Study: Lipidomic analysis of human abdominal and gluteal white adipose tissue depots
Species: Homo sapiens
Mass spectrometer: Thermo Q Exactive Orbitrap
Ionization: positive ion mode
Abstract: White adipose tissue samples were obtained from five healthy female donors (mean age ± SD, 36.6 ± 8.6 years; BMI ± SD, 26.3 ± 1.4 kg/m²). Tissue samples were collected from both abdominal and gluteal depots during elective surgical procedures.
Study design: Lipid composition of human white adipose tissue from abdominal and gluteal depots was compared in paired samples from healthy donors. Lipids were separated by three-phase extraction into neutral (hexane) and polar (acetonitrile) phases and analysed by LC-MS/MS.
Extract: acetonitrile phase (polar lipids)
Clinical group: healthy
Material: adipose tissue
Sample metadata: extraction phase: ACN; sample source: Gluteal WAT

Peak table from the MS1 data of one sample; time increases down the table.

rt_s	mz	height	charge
632	266.1730	1.8e5	-
632	352.8976	1.6e5	-
632	531.4416	1.4e5	-
632	368.8829	1.4e5	-
632	522.3852	1.4e5	-
632	851.7871	1.3e5	-
632	433.3325	8.7e4	-
635	546.4866	4.1e5	-
635	362.9264	3.8e5	-
635	739.5740	3.6e5	-
635	736.5298	2.7e5	-
635	420.8854	2.3e5	-
635	659.2878	1.7e5	-
635	864.7658	1.6e5	-
635	447.9044	1.6e5	-
635	511.4728	1.4e5	-
635	642.5323	1.3e5	-
635	866.7800	1.3e5	-
635	556.8601	1.2e5	-
635	659.4828	1.2e5	-
635	488.8730	1.2e5	-
635	848.7696	1.1e5	-
635	385.2100	1.1e5	-
635	681.9975	9.5e4	-
637	884.5741	2.8e5	-
637	352.2463	1.2e5	-
637	379.9168	1.2e5	-
637	799.0702	9.9e4	-
637	252.1887	8.2e4	-
640	858.5601	4.5e5	1
640	930.4817	1.5e5	-
643	561.4499	5.3e5	-
643	862.4924	3.1e5	1
643	762.5448	3.0e5	1
643	900.5312	2.7e5	-
643	765.0595	1.7e5	-
643	638.6103	1.5e5	-
643	556.4945	1.4e5	-
643	339.2893	1.1e5	-
643	265.1799	1.0e5	-
643	371.3272	9.8e4	-
643	821.5857	9.3e4	-
645	836.4797	5.7e5	1
645	600.5208	4.7e5	1
645	605.5509	4.4e5	1
645	668.6193	3.9e5	1
645	582.5108	3.7e5	-
645	714.5402	3.5e5	-
645	583.5117	3.4e5	-
645	502.2939	2.8e5	-
645	904.4661	2.4e5	1
645	753.4241	2.2e5	-
645	535.4337	1.5e5	-
645	563.4672	1.4e5	-
645	786.0614	1.4e5	-
645	655.3371	1.4e5	-
645	268.2120	1.1e5	-
645	281.1745	1.0e5	-
648	607.3917	6.1e5	-
648	721.5085	4.8e5	-
648	856.5064	4.2e5	1
648	593.4189	3.4e5	1
648	704.5201	1.8e5	-
648	603.4388	1.5e5	-
648	924.4938	1.5e5	-
651	856.5838	4.4e5	-
651	674.4119	1.2e5	-
651	255.2321	1.0e5	-
651	353.2687	9.6e4	-
653	468.4784	3.3e5	-
653	494.4941	2.6e5	-
653	806.6060	2.3e5	-
653	861.5789	1.4e5	-
653	439.3154	1.1e5	-
653	328.0815	1.1e5	-
653	526.3621	1.0e5	-
653	670.5611	9.8e4	-
653	474.3801	9.2e4	-
656	437.3464	2.9e5	-
656	547.4726	2.1e5	-
656	392.2656	1.6e5	-
656	447.9046	1.4e5	-
656	351.0993	9.3e4	-
659	587.4653	6.1e5	1
659	614.4844	5.4e5	1
659	533.4551	1.9e5	-
659	300.8955	1.6e5	-
659	358.2012	1.5e5	-
659	416.3738	1.3e5	-
661	838.6260	5.4e5	1
661	812.4788	4.1e5	-
661	834.5594	4.0e5	-
661	824.6191	1.6e5	-
661	859.5622	1.6e5	-
661	273.2620	1.1e5	-
664	730.5390	4.1e5	1
664	800.0785	1.9e5	-
667	787.0690	3.7e5	-
667	788.0782	3.3e5	-
667	522.5979	8.6e4	-
